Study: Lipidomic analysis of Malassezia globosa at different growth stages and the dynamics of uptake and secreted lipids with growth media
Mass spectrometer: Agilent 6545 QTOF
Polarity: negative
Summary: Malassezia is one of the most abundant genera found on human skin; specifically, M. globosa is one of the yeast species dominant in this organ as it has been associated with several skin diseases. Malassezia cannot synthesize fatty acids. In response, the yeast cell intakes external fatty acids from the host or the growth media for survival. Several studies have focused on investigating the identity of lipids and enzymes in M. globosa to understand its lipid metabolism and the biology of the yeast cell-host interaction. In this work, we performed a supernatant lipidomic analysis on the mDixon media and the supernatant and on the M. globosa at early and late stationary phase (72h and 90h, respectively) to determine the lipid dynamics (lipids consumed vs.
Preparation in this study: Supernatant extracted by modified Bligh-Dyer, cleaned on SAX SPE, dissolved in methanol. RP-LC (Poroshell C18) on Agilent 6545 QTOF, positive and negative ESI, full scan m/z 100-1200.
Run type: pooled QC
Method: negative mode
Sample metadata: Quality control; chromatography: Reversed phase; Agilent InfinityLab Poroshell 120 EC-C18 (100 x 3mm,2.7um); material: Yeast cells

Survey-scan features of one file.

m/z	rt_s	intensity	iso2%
230.014	423	1.2e3	-
488.313	424	1.7e3	-
246.027	424	1.6e3	-
129.021	425	2.3e3	-
128.999	425	1.1e3	-
290.033	425	1.1e3	-
663.145	426	1.4e3	-
635.133	426	1.9e3	-
636.133	426	1.8e3	-
128.001	426	1.1e3	-
161.005	427	1.2e3	-
724.518	428	1.6e3	-
206.014	429	1.1e3	-
159.021	429	1.1e3	-
247.025	430	1.8e3	-
107.026	430	1.4e3	-
396.219	430	1.0e3	-
175.004	431	3.1e3	-
147.009	431	2.1e3	-
157.015	432	2.9e3	-
133.010	432	2.1e3	-
113.003	432	1.3e3	-
218.929	432	1.3e3	-
514.325	433	1.6e3	-
219.029	433	1.3e3	-
982.990	433	2.7e3	-
187.003	433	2.0e3	-
232.013	433	1.8e3	-
149.004	433	1.4e3	-
486.313	434	2.4e3	-
146.013	434	1.5e3	-
156.014	434	1.2e3	-
190.019	434	1.3e3	-
219.010	435	1.0e3	-
174.024	435	1.6e3	-
165.041	438	1.2e3	-
417.323	439	2.8e3	-
459.295	439	1.3e3	-
430.335	439	1.1e3	-
451.294	439	1.9e3	-
368.319	439	1.8e3	-
674.501	439	1.4e3	-
712.554	439	1.3e3	-
421.228	439	3.1e3	-
306.253	439	2.0e3	-
301.240	439	1.8e3	-
353.202	439	1.6e3	-
321.211	439	1.2e3	-
410.283	439	1.2e3	-
473.311	439	1.1e3	-
457.264	439	1.0e3	-
384.250	439	1.0e3	-
625.487	440	3.1e3	40
133.012	440	3.0e3	-
458.262	440	2.7e3	-
297.154	440	2.7e3	-
381.233	440	2.6e3	-
389.252	440	2.4e3	-
481.335	440	1.5e3	-
669.494	440	1.4e3	-
425.259	440	1.4e3	-
341.232	440	1.3e3	-
431.261	440	1.3e3	-
439.345	440	1.1e3	-
641.484	440	1.0e3	-
451.327	440	2.6e3	-
459.259	440	2.5e3	-
281.250	440	2.3e3	-
596.478	440	2.2e3	-
323.221	440	2.2e3	44
395.264	440	2.2e3	-
443.246	440	2.1e3	-
373.241	440	2.0e3	-
256.268	440	1.8e3	-
489.280	440	1.5e3	-
313.219	440	1.4e3	-
430.249	440	1.3e3	-
442.251	440	1.2e3	-
303.201	440	1.1e3	-
381.249	440	1.1e3	-
158.975	440	1.0e3	-
583.478	440	2.9e3	-
413.257	440	2.7e3	-
309.175	440	2.3e3	-
139.007	440	2.2e3	-
624.489	440	2.0e3	-
239.096	440	1.3e3	-
449.310	440	1.1e3	-
441.255	440	1.1e3	-
745.613	441	2.9e3	18
239.060	441	2.4e3	-
473.283	441	1.3e3	-
410.328	441	1.2e3	-
443.300	441	1.1e3	-
565.380	441	1.0e3	-
355.286	441	1.2e3	-
223.029	442	2.8e3	-
313.079	442	2.1e3	-
416.326	442	1.4e3	-
231.011	444	1.1e3	-
249.020	444	1.7e3	-
982.991	444	1.6e3	-
232.013	444	1.3e3	-
128.997	444	1.1e3	-
186.007	445	1.7e3	-
168.836	445	1.5e3	-
247.025	445	1.5e3	-
249.022	445	1.3e3	-
132.868	446	3.0e3	-
175.004	446	2.8e3	-
170.833	446	1.7e3	-
514.326	446	1.7e3	-
172.831	446	1.5e3	-
489.322	447	1.1e3	-
516.324	447	1.1e3	-
187.004	447	1.7e3	-
248.025	447	1.4e3	-
157.015	447	2.6e3	-
133.010	447	2.2e3	-
123.902	447	1.5e3	-
233.009	448	2.0e3	-
201.023	448	1.7e3	-
136.863	448	1.3e3	-
515.323	448	2.4e3	-
147.009	449	1.6e3	-
700.518	449	2.0e3	-
174.007	449	2.0e3	-
174.024	449	1.1e3	-
130.000	449	2.8e3	-
246.027	449	1.1e3	-
486.313	450	2.5e3	-
129.021	450	1.3e3	-
223.029	451	2.8e3	-
327.292	451	2.2e3	-
484.278	451	1.7e3	-
416.326	452	1.1e3	-
417.324	452	3.2e3	-
423.295	452	2.7e3	-
105.017	452	2.5e3	-
452.330	452	2.2e3	-
415.322	452	1.2e3	-
481.334	452	1.1e3	-
415.269	452	2.2e3	-
337.207	452	2.1e3	-
409.280	452	2.0e3	-
265.149	452	2.0e3	-
314.080	452	2.0e3	-
649.506	452	1.7e3	-
410.330	452	1.3e3	-
224.029	452	1.1e3	-
693.551	452	1.1e3	-
410.284	452	1.0e3	-
463.327	452	1.0e3	-
349.238	453	2.8e3	-
451.294	453	2.3e3	23
412.257	453	2.2e3	-
327.255	453	2.2e3	-
677.517	453	1.9e3	55
635.508	453	1.9e3	-
395.263	453	1.7e3	-
414.268	453	1.3e3	-
443.302	453	1.2e3	-
369.265	453	1.1e3	-
236.106	453	1.1e3	-
381.248	453	1.0e3	-
485.274	453	2.3e3	-
297.154	453	2.0e3	-
132.016	453	1.8e3	-
439.274	453	1.6e3	-
303.201	453	1.2e3	-
676.522	453	1.1e3	-
468.265	453	1.1e3	-
396.266	453	1.1e3	-
421.227	453	2.1e3	-
489.279	453	1.3e3	-
381.234	453	1.1e3	-
313.219	453	1.1e3	-
239.060	454	3.0e3	-
750.533	454	1.9e3	-
443.264	454	1.4e3	-
456.264	454	1.1e3	-
669.580	454	1.1e3	-
109.041	454	1.4e3	-
297.049	454	1.3e3	-
149.010	454	1.2e3	-
299.027	454	1.2e3	-
315.077	454	1.1e3	-
469.261	455	1.4e3	-
457.262	455	1.1e3	-
104.021	455	1.1e3	-
157.015	456	3.1e3	-
149.005	456	1.2e3	-
724.151	457	2.5e3	-
174.007	457	2.0e3	-
767.160	457	1.4e3	72
116.025	457	1.1e3	-
636.151	457	1.0e3	-
751.162	457	2.3e3	59
635.152	457	1.5e3	-
148.007	457	1.3e3	-
726.152	457	1.0e3	-
723.149	458	3.1e3	-
722.152	458	1.8e3	-
725.151	458	1.7e3	-
284.269	458	1.2e3	-
750.165	458	1.1e3	-
457.300	458	2.7e3	-
246.027	458	1.4e3	-
982.990	459	2.2e3	-
233.010	459	2.1e3	-
232.013	460	1.7e3	-
187.004	460	2.1e3	-
168.836	460	1.6e3	-
175.021	460	1.3e3	-
156.014	461	1.1e3	-
147.009	461	1.7e3	-
174.025	461	1.5e3	-
175.004	462	2.9e3	-
186.007	462	1.4e3	-
221.024	462	1.2e3	-
231.010	462	1.2e3	-
182.988	462	2.1e3	-
132.012	462	1.1e3	-
249.021	463	1.5e3	-
104.997	463	1.2e3	-
441.267	463	1.2e3	-
201.023	463	1.6e3	-
191.016	463	1.3e3	-
247.024	463	1.6e3	-
282.253	463	1.5e3	-
234.026	463	1.1e3	-
187.004	464	1.8e3	-
154.985	464	1.0e3	-
235.023	465	1.1e3	-
186.007	466	1.8e3	-
219.028	466	1.6e3	-
129.021	466	1.6e3	-
113.003	466	1.6e3	-
248.025	466	1.8e3	-
814.607	468	1.5e3	-
311.170	468	2.8e3	-
789.620	468	1.9e3	-
514.324	468	2.6e3	-
165.041	468	2.0e3	-
417.323	468	1.8e3	-
545.309	468	1.7e3	-
159.027	468	1.4e3	-
469.302	468	1.4e3	-
421.228	468	1.3e3	-
119.025	468	1.1e3	-
511.369	468	1.1e3	-
532.318	468	1.0e3	-
313.079	469	2.3e3	-
465.342	469	2.3e3	-
269.250	469	1.8e3	-
469.320	469	1.6e3	-
218.928	469	1.5e3	-
383.318	469	1.5e3	-
526.306	469	1.4e3	-
265.148	469	1.4e3	-
1065.903	469	1.3e3	-
107.025	469	1.3e3	-
515.359	469	1.2e3	-
460.309	469	1.1e3	-
489.280	469	1.1e3	-
512.364	469	2.9e3	-
794.604	469	2.7e3	-
865.607	469	2.6e3	-
307.265	469	2.4e3	-
527.306	469	2.4e3	-
783.602	469	2.1e3	-
570.315	469	1.9e3	-
559.327	469	1.9e3	36
477.317	469	1.9e3	-
430.304	469	1.8e3	-
563.232	469	1.7e3	-
556.315	469	1.3e3	-
557.314	469	1.2e3	-
881.611	469	1.2e3	-
782.604	469	1.2e3	-
669.580	469	1.2e3	-
743.603	469	1.1e3	-
811.614	469	3.1e3	-
838.611	469	2.8e3	-
866.606	469	2.7e3	-
531.315	469	2.7e3	-
809.603	469	1.9e3	-
398.297	469	1.9e3	-
558.329	469	1.8e3	-
808.602	469	1.8e3	-
837.612	469	1.7e3	-
337.206	469	1.6e3	-
541.305	469	1.5e3	-
541.355	469	1.4e3	-
975.452	469	1.3e3	67
326.189	469	1.3e3	-
437.311	469	1.2e3	-
437.287	469	1.1e3	-
853.661	469	1.1e3	-
735.583	470	3.1e3	51
293.178	470	2.9e3	-
339.201	470	2.5e3	-
810.614	470	2.3e3	-
882.602	470	2.2e3	-
223.029	470	1.8e3	-
516.317	470	1.8e3	-
864.609	470	1.7e3	-
514.364	470	1.4e3	-
541.322	470	1.4e3	-
574.325	470	1.1e3	-
791.586	470	1.1e3	-
569.319	470	1.1e3	-
571.312	470	2.2e3	-
451.294	470	1.3e3	-
767.606	470	1.1e3	-
139.007	470	2.0e3	-
239.060	470	1.5e3	-
742.633	470	1.3e3	-
859.588	470	1.2e3	-
527.323	470	1.2e3	-
517.309	470	1.2e3	-
335.013	470	1.0e3	-
485.349	471	1.1e3	-
813.603	471	2.2e3	-
115.920	471	1.8e3	-
769.610	471	1.1e3	-
132.923	471	1.5e3	-
172.830	473	1.8e3	-
175.021	474	1.6e3	-
148.008	475	1.1e3	-
133.010	475	2.3e3	-
605.409	476	1.8e3	-
190.019	477	1.5e3	-
206.014	477	1.0e3	-
220.028	477	1.1e3	-
231.011	477	1.1e3	-
269.249	478	1.3e3	-
234.026	478	1.1e3	-
143.901	479	1.8e3	-
136.863	480	1.4e3	-
123.902	481	2.1e3	-
765.570	482	2.6e3	24
128.999	483	1.2e3	-
248.025	485	2.1e3	-
206.015	486	1.0e3	-
132.923	487	1.4e3	-
738.164	487	1.3e3	-
134.895	487	1.0e3	-
736.167	487	1.5e3	-
149.004	487	1.1e3	-
134.865	488	3.2e3	-
737.164	488	1.5e3	-
191.016	488	1.6e3	-
708.156	488	2.0e3	-
218.031	489	1.4e3	-
235.023	491	1.5e3	-
187.003	491	2.2e3	-
128.002	492	1.2e3	-
161.004	492	1.1e3	-
186.007	492	1.5e3	-
132.013	493	1.6e3	-
105.017	493	1.6e3	-
489.313	493	1.1e3	-
103.001	494	1.8e3	-
115.920	495	1.9e3	-
231.012	495	1.0e3	-
156.014	496	1.1e3	-
125.899	497	1.3e3	-
770.522	497	1.5e3	-
176.020	497	1.4e3	-
686.539	498	1.0e3	-
232.012	498	2.3e3	-
174.007	499	2.9e3	-
488.313	499	2.3e3	-
170.833	502	2.0e3	-
174.024	503	1.4e3	-
177.002	503	1.1e3	-
129.021	503	1.6e3	-
246.026	505	1.6e3	-
262.039	505	1.1e3	-
982.990	506	2.9e3	-
207.010	506	1.2e3	-
231.012	506	1.4e3	-
176.019	506	1.1e3	-
796.537	507	1.1e3	-
112.007	508	1.0e3	-
190.020	509	1.3e3	-
230.014	509	1.0e3	-
147.008	509	2.0e3	-
104.001	509	1.1e3	-
233.009	510	2.4e3	-
128.998	511	1.1e3	-
201.023	514	2.1e3	-
239.060	514	1.7e3	-
825.181	515	2.2e3	54
796.172	515	2.1e3	-
313.079	515	1.7e3	-
146.012	515	1.4e3	-
281.249	515	1.0e3	-
797.169	515	3.2e3	59
